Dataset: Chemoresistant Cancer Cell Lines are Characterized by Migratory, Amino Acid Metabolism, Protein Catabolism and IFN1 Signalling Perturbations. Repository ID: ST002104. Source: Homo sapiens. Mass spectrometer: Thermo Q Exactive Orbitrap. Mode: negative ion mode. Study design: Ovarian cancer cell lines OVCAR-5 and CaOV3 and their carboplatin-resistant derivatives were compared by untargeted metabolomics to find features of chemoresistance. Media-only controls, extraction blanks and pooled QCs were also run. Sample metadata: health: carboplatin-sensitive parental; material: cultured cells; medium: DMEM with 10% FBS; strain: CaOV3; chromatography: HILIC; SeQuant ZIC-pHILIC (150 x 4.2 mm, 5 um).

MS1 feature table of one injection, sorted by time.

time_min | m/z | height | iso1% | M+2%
15.69 | 598.6432 | 7.6e5 | - | -
15.69 | 494.6775 | 5.9e5 | - | -
15.69 | 96.9628 | 5.6e5 | - | -
15.69 | 319.0880 | 5.6e5 | - | -
15.69 | 294.8243 | 5.4e5 | - | -
15.71 | 316.8060 | 3.7e6 | - | -
15.71 | 197.8076 | 2.2e6 | - | -
15.71 | 318.8029 | 2.1e6 | - | -
15.71 | 195.8105 | 2.0e6 | - | -
15.71 | 162.8388 | 1.6e6 | - | -
15.71 | 538.6877 | 1.3e6 | - | -
15.71 | 540.6852 | 8.9e5 | - | -
15.71 | 474.7132 | 8.8e5 | - | -
15.71 | 355.8414 | 6.9e5 | - | -
15.71 | 478.7319 | 6.3e5 | - | -
15.71 | 292.8270 | 5.4e5 | - | -
15.73 | 260.8444 | 3.9e6 | - | -
15.73 | 239.9242 | 2.8e6 | - | -
15.73 | 299.8797 | 2.1e6 | - | -
15.73 | 241.9214 | 1.8e6 | - | -
15.73 | 422.7700 | 1.7e6 | - | -
15.73 | 420.7732 | 1.6e6 | - | -
15.73 | 297.8827 | 1.5e6 | - | -
15.73 | 199.8046 | 1.3e6 | - | -
15.73 | 480.7285 | 1.2e6 | - | -
15.73 | 462.7629 | 1.1e6 | - | -
15.73 | 414.7570 | 1.1e6 | - | -
15.73 | 520.7214 | 1.0e6 | - | -
15.73 | 356.7988 | 9.8e5 | - | -
15.73 | 482.7255 | 9.8e5 | - | -
15.73 | 357.8380 | 9.2e5 | - | -
15.73 | 416.7546 | 8.1e5 | - | -
15.73 | 460.7671 | 8.0e5 | - | -
15.73 | 424.7679 | 7.8e5 | - | -
15.73 | 377.0848 | 7.5e5 | - | -
15.73 | 359.8356 | 7.2e5 | - | -
15.73 | 228.9201 | 6.3e5 | - | -
15.73 | 226.9233 | 6.0e5 | - | -
15.73 | 366.8088 | 6.0e5 | - | -
15.73 | 105.0191 | 5.9e5 | - | -
